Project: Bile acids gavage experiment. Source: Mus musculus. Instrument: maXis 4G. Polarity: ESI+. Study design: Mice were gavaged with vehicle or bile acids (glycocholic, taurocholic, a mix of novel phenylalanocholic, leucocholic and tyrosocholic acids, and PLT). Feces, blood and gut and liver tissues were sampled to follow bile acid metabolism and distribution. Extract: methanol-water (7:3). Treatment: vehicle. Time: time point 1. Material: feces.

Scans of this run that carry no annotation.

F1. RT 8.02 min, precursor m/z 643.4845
331.2220 (Intensität 100)
335.2541 (Intensität 59)
332.2238 (Intensität 11)
333.2317 (Intensität 4)

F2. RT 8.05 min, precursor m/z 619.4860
307.2230 (Intensität 100)
335.2567 (Intensität 33)
308.2258 (Intensität 24)
311.2278 (Intensität 11)
540.0026 (Intensität 8)
333.2362 (Intensität 6)
520.2604 (Intensität 6)
331.2200 (Intensität 6)
477.9814 (Intensität 6)
475.9887 (Intensität 4)
287.9387 (Intensität 4)
307.1530 (Intensität 4)
312.2252 (Intensität 4)
149.1378 (Intensität 4)

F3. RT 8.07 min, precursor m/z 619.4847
307.2239 (Intensität 100)
311.2167 (Intensität 28)
540.0095 (Intensität 28)
484.2466 (Intensität 17)
335.2569 (Intensität 17)
477.9911 (Intensität 15)
308.2230 (Intensität 14)
148.0087 (Intensität 13)
331.2238 (Intensität 13)
333.2402 (Intensität 12)
502.2775 (Intensität 12)
617.4352 (Intensität 10)
307.1908 (Intensität 9)
558.0268 (Intensität 9)

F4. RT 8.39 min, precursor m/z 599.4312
337.2039 (Intensität 100)
338.2070 (Intensität 49)
319.1920 (Intensität 33)
355.2236 (Intensität 17)
325.2214 (Intensität 12)
123.0495 (Intensität 10)
320.1952 (Intensität 10)
145.1029 (Intensität 9)
184.8947 (Intensität 8)
125.1012 (Intensität 8)
137.0570 (Intensität 7)
264.0616 (Intensität 7)
307.1605 (Intensität 7)
144.0979 (Intensität 7)

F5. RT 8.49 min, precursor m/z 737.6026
184.0760 (Intensität 100)
337.2690 (Intensität 53)
338.2729 (Intensität 15)
133.0894 (Intensität 9)
735.5032 (Intensität 8)
89.0602 (Intensität 8)
337.2049 (Intensität 7)
205.1473 (Intensität 6)
299.2119 (Intensität 6)
191.1284 (Intensität 6)
177.1160 (Intensität 5)
577.5289 (Intensität 5)
103.0857 (Intensität 4)
235.1534 (Intensität 4)

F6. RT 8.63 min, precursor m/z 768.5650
184.0746 (Intensität 100)
191.1290 (Intensität 14)
146.9822 (Intensität 11)
627.5206 (Intensität 10)
177.1131 (Intensität 9)
147.1045 (Intensität 7)
628.5416 (Intensität 6)
338.2638 (Intensität 6)
133.0887 (Intensität 5)
226.9578 (Intensität 5)
205.1418 (Intensität 5)
185.0759 (Intensität 5)
192.1298 (Intensität 4)
249.1654 (Intensität 4)

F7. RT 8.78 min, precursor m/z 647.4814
337.2326 (Intensität 100)
647.4830 (Intensität 23)
338.2368 (Intensität 21)
333.2379 (Intensität 14)
645.4617 (Intensität 5)
336.2567 (Intensität 4)
363.2777 (Intensität 4)
337.1741 (Intensität 4)
213.1111 (Intensität 3)
309.1241 (Intensität 3)
191.1314 (Intensität 3)
154.0809 (Intensität 3)
144.0809 (Intensität 3)
281.2261 (Intensität 3)

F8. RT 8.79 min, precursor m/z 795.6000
184.0740 (Intensität 100)
133.0896 (Intensität 11)
177.1147 (Intensität 11)
185.0762 (Intensität 10)
227.1264 (Intensität 8)
191.1291 (Intensität 7)
205.1454 (Intensität 6)
103.0780 (Intensität 6)
186.0846 (Intensität 6)
89.0656 (Intensität 5)
146.9820 (Intensität 5)
208.1548 (Intensität 5)
489.2591 (Intensität 5)
470.1902 (Intensität 5)

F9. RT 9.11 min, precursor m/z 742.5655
184.0748 (Intensität 100)
146.9814 (Intensität 17)
603.5374 (Intensität 12)
185.0769 (Intensität 9)
177.1146 (Intensität 9)
191.1340 (Intensität 8)
599.5089 (Intensität 7)
417.2341 (Intensität 6)
604.5386 (Intensität 6)
416.2588 (Intensität 5)
147.1015 (Intensität 5)
558.7979 (Intensität 5)
270.9720 (Intensität 5)
323.1487 (Intensität 5)

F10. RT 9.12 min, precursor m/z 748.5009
184.0739 (Intensität 100)
133.0907 (Intensität 14)
361.2697 (Intensität 13)
135.0040 (Intensität 11)
604.5384 (Intensität 8)
87.0513 (Intensität 7)
131.0819 (Intensität 6)
177.1161 (Intensität 6)
386.2306 (Intensität 5)
103.0788 (Intensität 5)
387.2401 (Intensität 5)
611.5371 (Intensität 5)
120.9707 (Intensität 4)
385.2525 (Intensität 4)

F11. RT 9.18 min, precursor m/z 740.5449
184.0749 (Intensität 100)
133.0904 (Intensität 18)
177.1128 (Intensität 10)
146.9809 (Intensität 9)
257.1376 (Intensität 8)
681.4911 (Intensität 7)
147.1063 (Intensität 7)
161.1223 (Intensität 6)
603.5330 (Intensität 6)
117.0913 (Intensität 6)
361.2676 (Intensität 6)
86.1036 (Intensität 6)
192.1385 (Intensität 5)
109.0798 (Intensität 5)

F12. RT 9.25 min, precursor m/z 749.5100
184.0725 (Intensität 100)
361.2737 (Intensität 33)
389.2979 (Intensität 14)
191.1278 (Intensität 13)
103.0790 (Intensität 12)
203.1819 (Intensität 10)
392.2859 (Intensität 10)
421.2586 (Intensität 10)
199.0881 (Intensität 9)
133.0881 (Intensität 9)
389.2066 (Intensität 8)
351.2451 (Intensität 7)
178.1149 (Intensität 7)
359.2043 (Intensität 7)
